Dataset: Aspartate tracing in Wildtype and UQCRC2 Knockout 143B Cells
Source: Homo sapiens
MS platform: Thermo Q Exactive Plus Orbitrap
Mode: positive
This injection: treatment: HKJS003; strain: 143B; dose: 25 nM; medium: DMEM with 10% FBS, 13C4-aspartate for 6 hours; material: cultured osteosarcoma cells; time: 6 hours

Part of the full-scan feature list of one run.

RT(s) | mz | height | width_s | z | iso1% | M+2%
6 | 139.123 | 1.6e6 | 16 | - | - | -
7 | 86.097 | 9.0e5 | 12 | - | - | -
9 | 113.107 | 1.6e6 | 7 | - | - | -
9 | 114.091 | 6.7e5 | 66 | - | - | -
19 | 155.154 | 5.4e6 | 19 | 1 | 10 | -
19 | 243.185 | 2.2e6 | 6 | 1 | 15 | -
19 | 183.185 | 1.3e6 | 20 | - | - | -
19 | 229.170 | 7.8e5 | 6 | - | - | -
25 | 88.076 | 5.7e6 | 4 | - | - | -
28 | 74.097 | 1.5e7 | 25 | - | - | -
28 | 139.123 | 1.1e6 | 12 | - | - | -
31 | 144.982 | 1.2e6 | 10 | - | - | -
31 | 157.079 | 6.3e5 | 20 | 1 | 8 | -
34 | 74.097 | 1.1e7 | 7 | 1 | 0 | -
35 | 215.154 | 8.3e6 | 44 | 1 | 16 | -
35 | 171.149 | 7.5e6 | 12 | - | - | -
35 | 88.076 | 6.0e6 | 22 | - | - | -
35 | 155.154 | 5.5e6 | 18 | - | - | -
35 | 86.097 | 1.9e6 | 22 | - | - | -
35 | 139.123 | 1.6e6 | 39 | - | - | -
35 | 213.138 | 4.0e5 | 28 | 1 | 19 | 15
39 | 171.113 | 1.5e6 | 16 | - | - | -
42 | 144.982 | 3.2e6 | 9 | 1 | 4 | 43
51 | 171.149 | 7.4e6 | 19 | - | - | -
51 | 171.113 | 1.5e6 | 12 | - | - | -
54 | 88.076 | 6.1e6 | 9 | - | - | -
63 | 144.982 | 3.1e6 | 6 | - | - | -
63 | 155.154 | 2.7e6 | 9 | - | - | -
66 | 75.100 | 4.7e5 | 213 | - | - | -
69 | 171.149 | 7.3e6 | 19 | - | - | -
69 | 279.093 | 1.5e6 | 6 | 1 | 20 | -
69 | 133.076 | 5.7e5 | 6 | - | - | -
69 | 213.138 | 4.3e5 | 6 | - | - | -
69 | 203.121 | 2.8e5 | 6 | - | - | -
70 | 171.113 | 1.4e6 | 7 | - | - | -
72 | 88.076 | 6.3e6 | 10 | - | - | -
77 | 88.076 | 6.3e6 | 33 | - | - | -
79 | 130.159 | 9.0e6 | 68 | 1 | 0 | -
80 | 157.079 | 5.0e5 | 12 | - | - | -
85 | 627.534 | 4.9e5 | 7 | 1 | 49 | -
85 | 904.589 | 3.8e5 | 7 | 1 | 57 | 24
85 | 538.519 | 3.5e5 | 9 | 1 | 28 | -
85 | 520.354 | 3.4e5 | 7 | 1 | 37 | -
86 | 391.284 | 1.2e6 | 9 | 1 | 34 | -
86 | 532.354 | 1.2e6 | 9 | 1 | 37 | 6
86 | 436.341 | 1.2e6 | 7 | 1 | 27 | -
86 | 131.162 | 8.2e5 | 64 | - | - | -
86 | 663.453 | 4.6e5 | 9 | 1 | 55 | 15
86 | 708.511 | 3.7e5 | 9 | 1 | 56 | -
86 | 504.323 | 3.2e5 | 10 | 1 | 25 | -
88 | 830.568 | 7.5e5 | 10 | 1 | 54 | -
88 | 856.583 | 6.5e5 | 10 | 1 | 55 | -
88 | 854.568 | 5.7e5 | 9 | 1 | 53 | -
88 | 766.536 | 5.1e5 | 12 | 1 | 48 | -
88 | 750.542 | 4.2e5 | 12 | 1 | 45 | -
88 | 724.527 | 4.1e5 | 13 | 1 | 42 | -
88 | 794.567 | 3.6e5 | 13 | 1 | 50 | -
88 | 804.552 | 3.5e5 | 12 | 1 | 52 | -
88 | 792.552 | 3.4e5 | 13 | 1 | 43 | -
88 | 300.198 | 3.2e5 | 10 | 2 | 45 | -
88 | 748.526 | 3.0e5 | 10 | 1 | 64 | -
89 | 806.568 | 2.9e6 | 13 | 1 | 52 | -
89 | 832.583 | 2.1e6 | 13 | 1 | 50 | -
89 | 780.552 | 1.1e6 | 12 | 1 | 54 | -
89 | 730.537 | 8.9e5 | 12 | 1 | 44 | -
89 | 858.598 | 3.8e5 | 10 | 1 | 53 | -
90 | 732.553 | 7.1e6 | 17 | 1 | 46 | -
90 | 758.568 | 6.6e6 | 16 | 1 | 45 | -
90 | 808.583 | 5.4e6 | 13 | 1 | 48 | -
90 | 782.568 | 4.7e6 | 13 | 1 | 46 | -
90 | 810.598 | 3.5e6 | 17 | 1 | 45 | -
90 | 768.588 | 2.2e6 | 17 | 1 | 48 | -
90 | 834.599 | 1.9e6 | 14 | 1 | 48 | -
90 | 792.588 | 1.1e6 | 14 | 1 | 49 | -
90 | 756.552 | 9.5e5 | 12 | 1 | 48 | -
90 | 376.259 | 8.8e5 | 22 | 1 | 23 | -
90 | 768.552 | 8.4e5 | 17 | 1 | 51 | -
90 | 84.509 | 8.3e5 | 10 | - | - | -
90 | 766.573 | 7.9e5 | 14 | 1 | 45 | -
90 | 704.523 | 5.8e5 | 13 | 1 | 47 | -
90 | 744.552 | 5.8e5 | 17 | 1 | 44 | -
90 | 820.619 | 5.1e5 | 19 | 1 | 54 | -
90 | 421.317 | 4.3e5 | 20 | 1 | 22 | -
90 | 818.604 | 3.8e5 | 14 | 1 | 44 | -
90 | 752.557 | 3.5e5 | 17 | 1 | 42 | 25
90 | 84.285 | 3.3e5 | 12 | - | - | -
90 | 701.558 | 3.1e5 | 14 | 1 | 44 | -
90 | 716.557 | 2.9e5 | 19 | 1 | 38 | -
90 | 796.582 | 2.9e5 | 16 | 1 | 47 | -
92 | 215.154 | 7.5e6 | 6 | 1 | 15 | -
92 | 155.154 | 5.0e6 | 6 | 1 | 9 | -
92 | 784.583 | 4.1e6 | 16 | 1 | 46 | -
92 | 794.604 | 1.6e6 | 17 | 1 | 47 | -
92 | 183.185 | 9.6e5 | 6 | - | - | -
92 | 772.583 | 8.2e5 | 17 | 1 | 53 | -
92 | 229.170 | 5.8e5 | 6 | - | - | -
92 | 185.111 | 5.0e5 | 6 | - | - | -
92 | 213.138 | 4.2e5 | 6 | - | - | -
92 | 718.537 | 4.1e5 | 17 | 1 | 45 | -
92 | 81.394 | 3.5e5 | 12 | - | - | -
92 | 143.118 | 2.9e5 | 7 | - | - | -
93 | 706.537 | 2.7e6 | 16 | 1 | 46 | 10
93 | 184.073 | 9.5e5 | 23 | 1 | 7 | -
93 | 393.285 | 9.2e5 | 20 | 1 | 26 | -
93 | 692.558 | 5.0e5 | 20 | - | - | -
95 | 703.574 | 3.1e6 | 22 | 1 | 45 | 20
95 | 718.573 | 1.1e6 | 20 | 1 | 48 | -
95 | 836.614 | 1.1e6 | 19 | 1 | 58 | -
95 | 770.602 | 6.0e5 | 22 | 1 | 44 | -
95 | 720.552 | 4.5e5 | 17 | 1 | 46 | 14
95 | 293.190 | 4.2e5 | 20 | 2 | 34 | -
96 | 760.584 | 2.1e7 | 20 | 1 | 45 | 13
96 | 786.599 | 8.1e6 | 20 | 1 | 48 | 28
96 | 734.568 | 3.5e6 | 22 | 1 | 40 | 12
96 | 746.568 | 1.6e6 | 20 | 1 | 47 | 17
96 | 796.619 | 1.2e6 | 20 | 1 | 44 | 15
96 | 84.509 | 1.1e6 | 14 | - | - | -
96 | 812.612 | 9.7e5 | 20 | 1 | 43 | -
96 | 84.620 | 4.7e5 | 19 | - | - | -
96 | 87.399 | 3.9e5 | 17 | - | - | -
98 | 746.604 | 2.8e6 | 27 | 1 | 46 | -
98 | 744.589 | 1.0e6 | 22 | 1 | 45 | -
98 | 720.588 | 9.1e5 | 29 | - | - | -
98 | 774.598 | 6.8e5 | 23 | 1 | 53 | 13
98 | 772.619 | 5.4e5 | 27 | 1 | 51 | -
98 | 814.629 | 4.1e5 | 25 | 1 | 56 | -
98 | 822.634 | 3.8e5 | 22 | 1 | 52 | -
99 | 449.348 | 3.1e5 | 26 | - | - | -
99 | 416.227 | 2.8e5 | 14 | - | - | -
101 | 74.097 | 7.2e6 | 84 | - | - | -
101 | 304.175 | 3.5e5 | 17 | - | - | -
102 | 789.618 | 9.1e5 | 29 | 1 | 26 | -
102 | 721.592 | 4.5e5 | 25 | 1 | 26 | -
102 | 748.614 | 3.9e5 | 30 | - | - | -
105 | 113.060 | 7.7e5 | 23 | 1 | 8 | -
105 | 316.211 | 6.5e5 | 17 | 1 | 18 | -
106 | 813.683 | 5.3e5 | 41 | - | - | -
108 | 98.984 | 2.0e6 | 80 | - | - | -
109 | 228.196 | 4.8e5 | 23 | 1 | 14 | -
111 | 331.204 | 4.6e5 | 12 | 1 | 32 | -
114 | 814.686 | 2.8e5 | 39 | 1 | 48 | -
115 | 380.163 | 5.8e6 | 10 | 1 | 19 | 3
115 | 88.076 | 5.7e6 | 4 | - | - | -
115 | 160.043 | 3.5e6 | 10 | 1 | 6 | 5
115 | 335.105 | 2.0e6 | 10 | 1 | 19 | 4
115 | 176.070 | 1.9e6 | 10 | 1 | 9 | -
115 | 114.037 | 4.3e5 | 10 | - | - | -
115 | 123.080 | 4.0e5 | 23 | - | - | -
115 | 272.258 | 4.0e5 | 20 | 1 | 18 | -
118 | 104.107 | 1.8e6 | 15 | - | - | -
118 | 243.185 | 9.6e5 | 13 | - | - | -
118 | 157.079 | 4.7e5 | 13 | - | - | -
118 | 229.170 | 4.2e5 | 23 | - | - | -
118 | 360.201 | 3.4e5 | 12 | 1 | 19 | -
121 | 309.126 | 3.0e5 | 9 | 1 | 15 | -
122 | 226.180 | 9.0e5 | 10 | 1 | 14 | -
122 | 244.190 | 4.2e5 | 12 | - | - | -
122 | 343.295 | 3.8e5 | 20 | 1 | 21 | -
124 | 344.227 | 3.4e5 | 12 | 1 | 16 | -
128 | 283.175 | 3.8e5 | 10 | - | - | -
130 | 144.982 | 8.5e6 | 6 | 1 | 4 | 45
130 | 157.079 | 1.1e6 | 6 | 1 | 7 | -
130 | 279.093 | 9.8e5 | 6 | - | - | -
130 | 185.111 | 7.0e5 | 6 | - | - | -
130 | 103.956 | 4.7e5 | 6 | - | - | -
131 | 302.196 | 3.6e6 | 7 | 1 | 15 | -
131 | 239.148 | 1.8e6 | 7 | 1 | 11 | -
131 | 284.196 | 3.0e5 | 15 | - | - | -
133 | 239.139 | 5.8e5 | 15 | - | - | -
135 | 171.113 | 1.7e6 | 68 | - | - | -
137 | 171.149 | 7.3e6 | 87 | - | - | -
138 | 88.076 | 6.5e6 | 29 | - | - | -
138 | 114.091 | 1.9e6 | 19 | 1 | 7 | -
141 | 123.055 | 2.1e6 | 130 | - | - | -
144 | 171.113 | 1.6e6 | 23 | - | - | -
149 | 83.061 | 2.3e6 | 16 | 1 | 5 | -
150 | 88.076 | 6.7e6 | 12 | - | - | -
152 | 123.055 | 2.2e6 | 22 | - | - | -
154 | 157.079 | 6.8e5 | 6 | - | - | -
154 | 185.110 | 6.1e5 | 9 | - | - | -
154 | 133.076 | 3.1e5 | 10 | - | - | -
159 | 88.076 | 6.6e6 | 13 | - | - | -
166 | 298.096 | 1.2e6 | 23 | 1 | 12 | 5
168 | 215.154 | 4.3e6 | 12 | 1 | 14 | -
168 | 155.154 | 3.3e6 | 12 | 1 | 11 | -
168 | 79.022 | 3.1e6 | 4 | - | - | -
168 | 86.097 | 1.4e6 | 13 | 1 | 5 | -
168 | 229.170 | 3.4e5 | 12 | - | - | -
169 | 183.185 | 7.6e5 | 12 | - | - | -
170 | 79.022 | 6.9e6 | 4 | - | - | -
172 | 202.180 | 3.9e6 | 23 | 1 | 11 | -
173 | 79.022 | 1.5e7 | 6 | - | - | -
178 | 79.022 | 2.6e7 | 12 | - | - | -
179 | 79.022 | 2.4e7 | 6 | 1 | 3 | 6
179 | 279.093 | 9.2e5 | 13 | 1 | 20 | -
179 | 133.076 | 3.2e5 | 10 | - | - | -
181 | 114.091 | 7.0e5 | 100 | - | - | -
182 | 88.076 | 6.4e6 | 6 | - | - | -
182 | 123.055 | 3.7e6 | 45 | - | - | -
185 | 79.022 | 2.5e7 | 13 | 1 | 2 | 5
187 | 171.113 | 1.5e6 | 25 | - | - | -
188 | 167.093 | 1.2e6 | 19 | 1 | 8 | -
192 | 88.076 | 6.5e6 | 7 | - | - | -
195 | 88.076 | 6.7e6 | 17 | - | - | -
197 | 171.113 | 1.5e6 | 16 | - | - | -
200 | 155.154 | 3.6e6 | 25 | - | - | -
203 | 148.042 | 2.7e5 | 25 | - | - | -
205 | 171.149 | 7.7e6 | 28 | - | - | -
207 | 88.076 | 6.8e6 | 12 | - | - | -
208 | 74.097 | 6.1e6 | 19 | - | - | -
208 | 79.022 | 5.4e6 | 26 | - | - | -
208 | 98.984 | 1.7e6 | 77 | - | - | -
210 | 88.076 | 6.7e6 | 9 | - | - | -
211 | 170.081 | 3.3e6 | 6 | - | - | -
217 | 74.097 | 6.3e6 | 20 | - | - | -
217 | 86.097 | 1.2e6 | 60 | - | - | -
219 | 171.149 | 7.4e6 | 10 | - | - | -
222 | 170.081 | 1.3e7 | 9 | - | - | -
226 | 152.070 | 3.8e6 | 19 | 1 | 10 | -
226 | 171.084 | 1.4e6 | 19 | 1 | 6 | 3
226 | 134.060 | 1.0e6 | 19 | - | - | -
227 | 215.154 | 4.9e6 | 13 | 1 | 15 | 1
227 | 155.154 | 3.6e6 | 15 | 1 | 11 | -
227 | 243.185 | 1.1e6 | 13 | - | - | -
227 | 183.185 | 7.4e5 | 13 | - | - | -
227 | 229.169 | 4.6e5 | 10 | - | - | -
227 | 133.076 | 3.3e5 | 12 | - | - | -
236 | 232.154 | 3.7e6 | 32 | 1 | 11 | 1
236 | 150.112 | 3.6e5 | 23 | - | - | -
238 | 271.074 | 8.8e5 | 23 | 1 | 14 | 5
238 | 157.079 | 5.6e5 | 15 | - | - | -
238 | 185.110 | 5.6e5 | 6 | - | - | -
239 | 171.149 | 7.4e6 | 12 | - | - | -
240 | 88.076 | 6.7e6 | 22 | - | - | -
242 | 118.086 | 1.1e6 | 204 | - | - | -
249 | 268.104 | 5.4e5 | 19 | 1 | 15 | -
249 | 276.195 | 3.2e5 | 369 | - | - | -
254 | 222.116 | 4.2e5 | 20 | - | - | -
256 | 123.055 | 2.5e6 | 64 | - | - | -
258 | 118.086 | 1.2e6 | 13 | - | - | -
261 | 88.022 | 6.2e5 | 13 | - | - | -
261 | 136.062 | 3.7e5 | 17 | - | - | -
262 | 171.149 | 7.7e6 | 16 | - | - | -
264 | 90.055 | 5.8e5 | 10 | - | - | -
268 | 114.066 | 8.1e5 | 6 | - | - | -
270 | 136.062 | 6.2e5 | 12 | - | - | -
271 | 246.114 | 3.2e5 | 25 | 1 | 16 | -
272 | 98.984 | 1.6e6 | 25 | - | - | -
272 | 258.169 | 3.0e5 | 13 | - | - | -
274 | 220.118 | 1.0e8 | 23 | 1 | 10 | 1
274 | 242.099 | 8.3e6 | 22 | - | - | -
274 | 202.107 | 5.9e6 | 23 | 1 | 10 | -
274 | 184.097 | 2.6e6 | 22 | 1 | 12 | -
274 | 118.086 | 1.3e6 | 38 | - | - | -
274 | 90.055 | 1.0e6 | 14 | 1 | 4 | -
274 | 461.210 | 3.1e5 | 17 | - | - | -
277 | 218.138 | 1.7e6 | 17 | 1 | 11 | 8
277 | 220.126 | 4.5e5 | 22 | - | - | -
277 | 220.103 | 2.8e5 | 25 | - | - | -
278 | 100.112 | 1.6e6 | 19 | - | - | -
278 | 243.103 | 7.3e5 | 23 | 1 | 12 | -
280 | 103.054 | 1.0e6 | 6 | - | - | -
280 | 118.065 | 8.0e5 | 9 | - | - | -
280 | 258.073 | 7.2e5 | 23 | 1 | 11 | 10
280 | 221.115 | 3.9e5 | 23 | - | - | -
283 | 114.066 | 1.1e7 | 16 | 1 | 4 | 1
283 | 121.084 | 2.1e6 | 6 | - | - | -
283 | 198.087 | 2.8e5 | 20 | - | - | -
284 | 74.097 | 6.0e6 | 17 | - | - | -
285 | 79.022 | 1.2e6 | 33 | - | - | -
287 | 171.149 | 7.8e6 | 25 | - | - | -
287 | 119.086 | 4.2e5 | 48 | - | - | -
287 | 120.076 | 3.7e5 | 10 | - | - | -
287 | 166.078 | 3.1e5 | 7 | - | - | -
287 | 120.084 | 3.1e5 | 13 | - | - | -
288 | 215.154 | 4.1e6 | 6 | 1 | 16 | -
288 | 155.154 | 4.0e6 | 6 | 1 | 13 | -
288 | 144.982 | 3.4e6 | 6 | 1 | 4 | -
288 | 243.185 | 9.9e5 | 6 | 1 | 17 | -
288 | 183.185 | 8.9e5 | 6 | - | - | -
288 | 157.079 | 7.4e5 | 6 | - | - | -
288 | 185.110 | 5.4e5 | 6 | - | - | -
288 | 229.169 | 3.3e5 | 6 | - | - | -
290 | 120.081 | 5.4e7 | 14 | 1 | 9 | -
290 | 166.086 | 4.4e7 | 14 | 1 | 10 | -
290 | 103.054 | 4.4e6 | 14 | 1 | 7 | -
290 | 149.060 | 7.6e5 | 16 | 1 | 12 | -
290 | 131.049 | 6.5e5 | 14 | 1 | 12 | -
290 | 91.055 | 6.1e5 | 9 | 1 | 13 | -
291 | 118.065 | 2.2e6 | 16 | 1 | 10 | 4
291 | 107.049 | 3.7e5 | 14 | - | - | -
293 | 120.076 | 3.6e5 | 13 | - | - | -
294 | 171.149 | 7.7e6 | 9 | - | - | -
294 | 88.076 | 7.3e6 | 7 | - | - | -
294 | 214.090 | 1.4e6 | 212 | - | - | -
295 | 74.097 | 5.9e6 | 9 | - | - | -
295 | 86.060 | 3.4e5 | 25 | - | - | -
295 | 210.050 | 2.9e5 | 19 | 1 | 17 | -
300 | 171.149 | 7.6e6 | 12 | - | - | -
306 | 88.076 | 7.1e6 | 15 | - | - | -
307 | 86.097 | 2.9e6 | 6 | - | - | -
310 | 74.097 | 6.1e6 | 20 | - | - | -
310 | 123.055 | 2.6e6 | 64 | - | - | -
310 | 112.051 | 4.1e5 | 15 | - | - | -
313 | 88.076 | 6.9e6 | 6 | 1 | 5 | -
313 | 118.086 | 1.4e6 | 20 | - | - | -
314 | 86.097 | 1.2e7 | 12 | - | - | -
314 | 445.164 | 3.8e5 | 151 | - | - | -
316 | 88.076 | 6.7e6 | 10 | 1 | 5 | -
317 | 104.071 | 5.8e5 | 119 | - | - | -
319 | 212.095 | 2.9e7 | 220 | 1 | 7 | 1
319 | 132.096 | 2.9e5 | 7 | - | - | -
320 | 86.097 | 1.9e7 | 9 | 1 | 6 | -
320 | 171.113 | 2.3e6 | 245 | - | - | -
320 | 271.143 | 5.5e5 | 44 | 1 | 10 | -
322 | 133.105 | 2.6e6 | 25 | - | - | -
323 | 86.097 | 1.9e7 | 6 | 1 | 5 | -
326 | 79.022 | 7.7e5 | 17 | - | - | -
330 | 204.123 | 1.7e7 | 17 | 1 | 10 | 1
330 | 100.112 | 1.5e6 | 48 | - | - | -
330 | 95.061 | 3.6e5 | 14 | - | - | -
332 | 98.984 | 1.4e6 | 32 | - | - | -
332 | 130.050 | 5.6e5 | 9 | - | - | -
333 | 171.149 | 7.5e6 | 19 | - | - | -
333 | 88.076 | 6.9e6 | 4 | - | - | -
333 | 220.117 | 8.7e5 | 6 | - | - | -
333 | 162.076 | 5.6e5 | 16 | - | - | -
333 | 84.045 | 2.8e5 | 10 | - | - | -
338 | 118.086 | 2.2e7 | 7 | - | - | -
338 | 87.100 | 1.6e6 | 10 | - | - | -
339 | 88.076 | 6.7e6 | 16 | - | - | -
339 | 219.097 | 2.2e6 | 16 | 1 | 10 | -
339 | 133.032 | 1.6e6 | 6 | - | - | -
339 | 241.079 | 6.5e5 | 17 | 1 | 11 | -
340 | 132.102 | 3.9e7 | 36 | 1 | 6 | -
340 | 86.097 | 2.9e7 | 17 | 1 | 6 | -
340 | 215.154 | 2.8e6 | 6 | 1 | 15 | -
340 | 155.154 | 2.4e6 | 6 | 1 | 9 | -
340 | 239.106 | 1.3e6 | 16 | 1 | 9 | 5
340 | 243.185 | 7.7e5 | 7 | - | - | -
340 | 183.185 | 5.8e5 | 6 | - | - | -
342 | 150.058 | 1.1e7 | 6 | - | - | -
342 | 184.060 | 4.1e5 | 17 | 1 | 10 | -
343 | 100.112 | 1.5e6 | 7 | - | - | -
346 | 118.086 | 3.2e7 | 13 | 1 | 6 | -
348 | 157.097 | 4.8e5 | 17 | - | - | -
348 | 102.055 | 4.3e5 | 14 | - | - | -
349 | 150.058 | 2.0e7 | 13 | 1 | 6 | 5
349 | 133.032 | 7.9e6 | 16 | 1 | 6 | 5
349 | 104.053 | 2.7e6 | 16 | 1 | 4 | 4
349 | 118.065 | 4.3e5 | 12 | 1 | 12 | -
349 | 141.066 | 2.8e5 | 16 | - | - | -
351 | 100.112 | 1.5e6 | 9 | - | - | -
353 | 188.070 | 1.1e7 | 19 | 1 | 12 | -
353 | 119.086 | 3.7e5 | 42 | - | - | -
353 | 144.081 | 3.4e5 | 20 | 1 | 10 | -
353 | 159.091 | 3.2e5 | 19 | - | - | -
355 | 205.097 | 5.0e6 | 19 | 1 | 12 | -
355 | 146.060 | 6.5e5 | 19 | - | - | -
359 | 215.154 | 9.0e5 | 17 | - | - | -
359 | 189.087 | 8.8e5 | 16 | 1 | 8 | -
359 | 130.050 | 7.7e5 | 33 | - | - | -
361 | 88.076 | 7.2e6 | 15 | - | - | -
365 | 139.050 | 6.5e5 | 7 | - | - | -
367 | 74.097 | 6.7e6 | 20 | - | - | -
367 | 118.086 | 1.7e6 | 12 | - | - | -
367 | 79.022 | 5.1e5 | 95 | - | - | -
374 | 74.097 | 6.8e6 | 9 | - | - | -
375 | 139.050 | 1.1e6 | 15 | 1 | 7 | -
378 | 119.086 | 3.7e5 | 15 | - | - | -
378 | 203.139 | 3.4e5 | 16 | 1 | 10 | -
380 | 123.055 | 2.7e6 | 51 | - | - | -
381 | 104.071 | 7.9e5 | 31 | - | - | -
381 | 194.117 | 5.0e5 | 242 | - | - | -
383 | 119.086 | 3.7e5 | 15 | - | - | -
383 | 89.079 | 3.5e5 | 55 | - | - | -
383 | 187.107 | 3.4e5 | 23 | 1 | 15 | -
384 | 171.149 | 7.5e6 | 54 | - | - | -
387 | 129.102 | 3.5e6 | 17 | 1 | 6 | -
388 | 118.086 | 1.7e7 | 9 | - | - | -
388 | 72.081 | 9.4e6 | 10 | - | - | -
388 | 113.107 | 7.3e6 | 13 | 1 | 6 | -
388 | 112.100 | 2.7e5 | 19 | - | - | -
390 | 130.086 | 3.6e5 | 23 | - | - | -
393 | 171.149 | 7.2e6 | 9 | - | - | -
393 | 86.097 | 7.0e5 | 12 | - | - | -
394 | 98.984 | 1.3e6 | 9 | - | - | -
396 | 118.086 | 2.2e7 | 12 | 1 | 6 | -
396 | 72.081 | 1.4e7 | 12 | 1 | 5 | -
396 | 224.128 | 4.2e5 | 28 | 1 | 13 | -
399 | 70.066 | 4.1e5 | 6 | - | - | -
400 | 130.159 | 1.8e6 | 12 | - | - | -
401 | 90.092 | 8.5e5 | 22 | 1 | 5 | -
407 | 119.081 | 5.8e5 | 7 | - | - | -
409 | 70.066 | 2.3e6 | 9 | 1 | 8 | -
409 | 98.984 | 1.2e6 | 15 | - | - | -
409 | 132.102 | 8.5e5 | 41 | - | - | -
409 | 86.097 | 7.9e5 | 20 | - | - | -
409 | 120.081 | 4.4e5 | 6 | - | - | -
409 | 119.085 | 3.8e5 | 20 | - | - | -
